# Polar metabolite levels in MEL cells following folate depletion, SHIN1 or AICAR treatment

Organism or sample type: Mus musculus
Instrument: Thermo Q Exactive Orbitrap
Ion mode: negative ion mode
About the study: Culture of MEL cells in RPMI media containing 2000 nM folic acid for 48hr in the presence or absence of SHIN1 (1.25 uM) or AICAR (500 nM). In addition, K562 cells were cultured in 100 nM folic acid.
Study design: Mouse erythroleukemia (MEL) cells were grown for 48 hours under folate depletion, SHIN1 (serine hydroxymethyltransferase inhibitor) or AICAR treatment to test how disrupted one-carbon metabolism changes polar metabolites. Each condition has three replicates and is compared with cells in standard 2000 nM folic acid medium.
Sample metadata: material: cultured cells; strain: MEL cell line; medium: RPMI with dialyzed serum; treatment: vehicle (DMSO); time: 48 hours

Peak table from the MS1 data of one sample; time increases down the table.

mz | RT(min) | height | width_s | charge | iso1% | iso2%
101.981 | 17.53 | 1.1e5 | 19 | - | - | -
128.035 | 17.56 | 3.9e5 | 54 | - | - | -
75.009 | 17.56 | 3.9e5 | 121 | - | - | -
117.019 | 17.58 | 2.4e5 | 107 | - | - | -
156.943 | 17.58 | 2.0e5 | 28 | - | - | -
682.770 | 17.58 | 6.7e4 | 15 | - | - | -
89.024 | 17.61 | 3.4e5 | 44 | - | - | -
99.009 | 17.61 | 2.8e5 | 97 | - | - | -
134.985 | 17.61 | 1.3e5 | 16 | - | - | -
140.965 | 17.61 | 8.2e4 | 23 | - | - | -
200.957 | 17.66 | 2.3e5 | 43 | - | - | -
180.958 | 17.66 | 1.4e5 | 19 | - | - | -
737.417 | 17.66 | 6.2e4 | 12 | - | - | -
222.914 | 17.68 | 1.6e5 | 36 | - | - | -
895.705 | 17.68 | 1.2e5 | 17 | - | - | -
873.715 | 17.68 | 7.3e4 | 10 | - | - | -
246.929 | 17.70 | 1.2e5 | 34 | - | - | -
328.879 | 17.70 | 1.0e5 | 36 | - | - | -
157.123 | 17.70 | 9.1e4 | 386 | - | - | -
909.371 | 17.70 | 8.4e4 | 12 | - | - | -
957.184 | 17.70 | 7.7e4 | 9 | - | - | -
951.190 | 17.70 | 6.4e4 | 10 | - | - | -
434.842 | 17.73 | 8.9e4 | 30 | - | - | -
82.975 | 17.75 | 2.4e5 | 10 | - | - | -
262.907 | 17.75 | 1.7e5 | 23 | - | - | -
556.806 | 17.75 | 1.0e5 | 10 | - | - | -
303.901 | 17.75 | 9.8e4 | 14 | - | - | -
817.398 | 17.75 | 7.6e4 | 13 | - | - | -
397.859 | 17.78 | 1.6e5 | 23 | - | - | -
979.344 | 17.78 | 1.5e5 | 10 | - | - | -
478.857 | 17.78 | 1.3e5 | 23 | - | - | -
984.176 | 17.78 | 1.2e5 | 9 | - | - | -
495.834 | 17.78 | 1.1e5 | 10 | - | - | -
186.972 | 17.78 | 9.9e4 | 37 | - | - | -
123.004 | 17.78 | 6.3e4 | 10 | - | - | -
732.093 | 17.80 | 7.0e5 | 14 | - | - | -
190.943 | 17.80 | 6.0e5 | 27 | - | - | -
754.420 | 17.80 | 2.7e5 | 7 | - | - | -
364.873 | 17.80 | 2.3e5 | 23 | - | - | -
343.896 | 17.80 | 1.4e5 | 18 | - | - | -
896.038 | 17.80 | 1.3e5 | 11 | - | - | -
250.920 | 17.80 | 1.3e5 | 10 | - | - | -
188.928 | 17.80 | 1.1e5 | 16 | - | - | -
168.961 | 17.80 | 1.0e5 | 34 | - | - | -
346.914 | 17.80 | 6.6e4 | 11 | - | - | -
295.405 | 17.82 | 7.4e5 | 20 | - | - | -
789.406 | 17.82 | 5.2e5 | 20 | - | - | -
454.351 | 17.82 | 2.9e5 | 14 | 2 | 51 | -
134.973 | 17.82 | 2.7e5 | 28 | - | - | -
384.875 | 17.82 | 2.0e5 | 19 | - | - | -
387.878 | 17.82 | 1.9e5 | 23 | - | - | -
860.718 | 17.82 | 1.7e5 | 13 | - | - | -
732.762 | 17.82 | 1.5e5 | 20 | - | - | -
697.106 | 17.82 | 1.5e5 | 16 | - | - | -
332.900 | 17.82 | 1.4e5 | 21 | - | - | -
228.839 | 17.82 | 9.7e4 | 23 | - | - | -
568.813 | 17.82 | 8.1e4 | 14 | - | - | -
802.738 | 17.85 | 6.2e5 | 17 | - | - | -
838.060 | 17.85 | 5.2e5 | 14 | - | - | -
950.689 | 17.85 | 5.1e5 | 14 | 1 | 23 | -
873.381 | 17.85 | 4.3e5 | 23 | - | - | -
389.877 | 17.85 | 2.9e5 | 17 | - | - | -
966.014 | 17.85 | 2.4e5 | 9 | - | - | -
661.449 | 17.85 | 2.0e5 | 18 | - | - | -
878.211 | 17.85 | 2.0e5 | 16 | - | - | -
376.906 | 17.85 | 1.9e5 | 18 | - | - | -
420.864 | 17.85 | 1.9e5 | 20 | - | - | -
866.720 | 17.85 | 1.8e5 | 11 | - | - | -
838.395 | 17.85 | 1.8e5 | 21 | - | - | -
270.942 | 17.85 | 1.7e5 | 26 | - | - | -
417.857 | 17.85 | 1.7e5 | 13 | - | - | -
311.891 | 17.85 | 1.6e5 | 27 | - | - | -
452.852 | 17.85 | 1.3e5 | 16 | - | - | -
515.830 | 17.85 | 1.3e5 | 13 | - | - | -
538.818 | 17.85 | 1.3e5 | 17 | - | - | -
634.297 | 17.85 | 8.2e4 | 9 | - | - | -
485.853 | 17.85 | 7.8e4 | 21 | - | - | -
540.818 | 17.85 | 6.6e4 | 14 | - | - | -
754.085 | 17.87 | 8.1e5 | 13 | - | - | -
696.772 | 17.87 | 6.4e5 | 13 | - | - | -
686.279 | 17.87 | 6.2e5 | 14 | 2 | 63 | -
580.312 | 17.87 | 5.6e5 | 14 | 2 | 62 | -
739.260 | 17.87 | 5.0e5 | 16 | 2 | 59 | -
860.050 | 17.87 | 4.9e5 | 16 | - | - | -
895.370 | 17.87 | 4.0e5 | 20 | - | - | -
864.721 | 17.87 | 3.6e5 | 20 | - | - | -
792.244 | 17.87 | 3.1e5 | 16 | 2 | 64 | -
944.024 | 17.87 | 2.5e5 | 7 | - | - | -
825.060 | 17.87 | 2.2e5 | 13 | 3 | 84 | -
719.431 | 17.87 | 1.9e5 | 14 | - | - | -
156.955 | 17.87 | 1.8e5 | 16 | - | - | -
356.884 | 17.87 | 1.8e5 | 10 | - | - | -
898.208 | 17.87 | 1.5e5 | 20 | 2 | 172 | -
951.191 | 17.87 | 1.3e5 | 9 | 2 | 94 | -
356.904 | 17.87 | 1.2e5 | 23 | - | - | -
351.889 | 17.87 | 1.2e5 | 14 | - | - | -
183.984 | 17.87 | 1.2e5 | 14 | - | - | -
352.893 | 17.87 | 1.1e5 | 26 | - | - | -
648.453 | 17.87 | 1.1e5 | 13 | - | - | -
558.816 | 17.87 | 8.1e4 | 20 | - | - | -
85.752 | 17.87 | 7.4e4 | 10 | - | - | -
91.720 | 17.87 | 6.9e4 | 28 | - | - | -
73.727 | 17.87 | 6.7e4 | 20 | - | - | -
85.751 | 17.87 | 6.4e4 | 13 | - | - | -
652.790 | 17.89 | 8.9e5 | 17 | - | - | -
246.942 | 17.89 | 8.7e5 | 24 | - | - | -
480.852 | 17.89 | 7.6e5 | 18 | - | - | -
202.952 | 17.89 | 7.3e5 | 24 | - | - | -
908.707 | 17.89 | 7.0e5 | 18 | - | - | -
683.441 | 17.89 | 6.8e5 | 13 | - | - | -
719.264 | 17.89 | 6.5e5 | 16 | 2 | 66 | -
666.281 | 17.89 | 5.8e5 | 17 | 2 | 96 | -
354.892 | 17.89 | 5.3e5 | 16 | - | - | -
654.789 | 17.89 | 5.1e5 | 16 | - | - | -
758.756 | 17.89 | 4.9e5 | 16 | - | - | -
772.248 | 17.89 | 4.2e5 | 13 | 2 | 89 | -
983.673 | 17.89 | 3.6e5 | 11 | - | - | -
82.975 | 17.89 | 3.5e5 | 23 | - | - | -
789.741 | 17.89 | 3.4e5 | 11 | - | - | -
825.228 | 17.89 | 3.3e5 | 17 | - | - | -
803.072 | 17.89 | 2.9e5 | 9 | - | - | -
277.924 | 17.89 | 2.5e5 | 18 | - | - | -
303.909 | 17.89 | 2.4e5 | 23 | - | - | -
648.119 | 17.89 | 2.3e5 | 17 | - | - | -
845.227 | 17.89 | 2.2e5 | 13 | 2 | 71 | -
91.639 | 17.89 | 2.2e5 | 17 | - | - | -
310.934 | 17.89 | 2.1e5 | 17 | - | - | -
692.784 | 17.89 | 2.1e5 | 16 | - | - | -
683.776 | 17.89 | 2.0e5 | 14 | - | - | -
91.637 | 17.89 | 1.9e5 | 17 | - | - | -
344.877 | 17.89 | 1.7e5 | 27 | - | - | -
190.955 | 17.89 | 1.7e5 | 26 | - | - | -
306.921 | 17.89 | 1.7e5 | 33 | - | - | -
707.770 | 17.89 | 1.6e5 | 9 | - | - | -
860.383 | 17.89 | 1.5e5 | 14 | - | - | -
333.898 | 17.89 | 1.5e5 | 18 | - | - | -
790.075 | 17.89 | 1.5e5 | 16 | - | - | -
590.814 | 17.89 | 1.5e5 | 18 | - | - | -
439.862 | 17.89 | 1.4e5 | 26 | - | - | -
416.899 | 17.89 | 1.4e5 | 20 | - | - | -
79.865 | 17.89 | 1.4e5 | 18 | - | - | -
409.867 | 17.89 | 1.3e5 | 18 | - | - | -
180.926 | 17.89 | 1.2e5 | 23 | - | - | -
79.864 | 17.89 | 1.2e5 | 17 | - | - | -
76.199 | 17.89 | 1.2e5 | 16 | - | - | -
73.977 | 17.89 | 1.1e5 | 18 | - | - | -
462.849 | 17.89 | 1.1e5 | 14 | - | - | -
991.661 | 17.89 | 1.1e5 | 11 | - | - | -
70.312 | 17.89 | 1.1e5 | 16 | - | - | -
103.413 | 17.89 | 1.0e5 | 17 | - | - | -
482.871 | 17.89 | 9.8e4 | 11 | - | - | -
296.918 | 17.89 | 9.6e4 | 17 | - | - | -
165.973 | 17.89 | 9.3e4 | 13 | - | - | -
82.087 | 17.89 | 8.3e4 | 14 | - | - | -
362.891 | 17.89 | 8.2e4 | 26 | - | - | -
484.850 | 17.92 | 8.9e5 | 21 | - | - | -
897.706 | 17.92 | 8.2e5 | 17 | 1 | 32 | -
613.299 | 17.92 | 6.5e5 | 16 | - | - | -
767.416 | 17.92 | 5.8e5 | 23 | - | - | -
560.316 | 17.92 | 5.7e5 | 16 | 2 | 58 | -
970.685 | 17.92 | 5.5e5 | 14 | - | - | -
335.397 | 17.92 | 5.3e5 | 18 | - | - | -
633.295 | 17.92 | 5.2e5 | 17 | - | - | -
852.712 | 17.92 | 2.9e5 | 16 | - | - | -
315.401 | 17.92 | 2.8e5 | 16 | 2 | 49 | -
378.886 | 17.92 | 2.6e5 | 21 | - | - | -
527.329 | 17.92 | 2.3e5 | 14 | 2 | 57 | -
204.970 | 17.92 | 2.2e5 | 23 | - | - | -
100.001 | 17.92 | 2.1e5 | 26 | - | - | -
767.750 | 17.92 | 1.9e5 | 21 | 3 | 72 | -
813.735 | 17.92 | 1.7e5 | 13 | - | - | -
291.894 | 17.92 | 1.7e5 | 23 | - | - | -
142.982 | 17.92 | 1.5e5 | 26 | - | - | -
399.870 | 17.92 | 1.3e5 | 20 | - | - | -
738.087 | 17.92 | 1.2e5 | 6 | - | - | -
697.441 | 17.92 | 1.1e5 | 13 | - | - | -
70.313 | 17.92 | 9.8e4 | 17 | - | - | -
73.978 | 17.92 | 9.6e4 | 18 | - | - | -
103.411 | 17.92 | 9.5e4 | 16 | - | - | -
82.086 | 17.92 | 9.4e4 | 11 | - | - | -
228.922 | 17.94 | 3.8e5 | 26 | - | - | -
400.840 | 17.94 | 3.5e5 | 21 | - | - | -
688.766 | 17.94 | 3.3e5 | 11 | - | - | -
724.087 | 17.94 | 3.1e5 | 7 | - | - | -
171.960 | 17.94 | 2.6e5 | 27 | - | - | -
938.678 | 17.94 | 2.4e5 | 14 | - | - | -
294.886 | 17.94 | 2.2e5 | 10 | - | - | -
386.880 | 17.94 | 2.1e5 | 20 | - | - | -
719.097 | 17.94 | 1.9e5 | 16 | - | - | -
372.893 | 17.94 | 1.9e5 | 30 | - | - | -
760.755 | 17.94 | 1.8e5 | 17 | - | - | -
505.834 | 17.94 | 1.5e5 | 16 | - | - | -
438.865 | 17.94 | 1.5e5 | 28 | - | - | -
601.802 | 17.94 | 1.4e5 | 20 | - | - | -
931.193 | 17.94 | 1.4e5 | 20 | - | - | -
237.932 | 17.94 | 1.3e5 | 20 | - | - | -
773.409 | 17.94 | 1.2e5 | 7 | - | - | -
256.926 | 17.94 | 1.2e5 | 23 | - | - | -
182.988 | 17.94 | 1.1e5 | 31 | - | - | -
507.333 | 17.94 | 1.1e5 | 11 | - | - | -
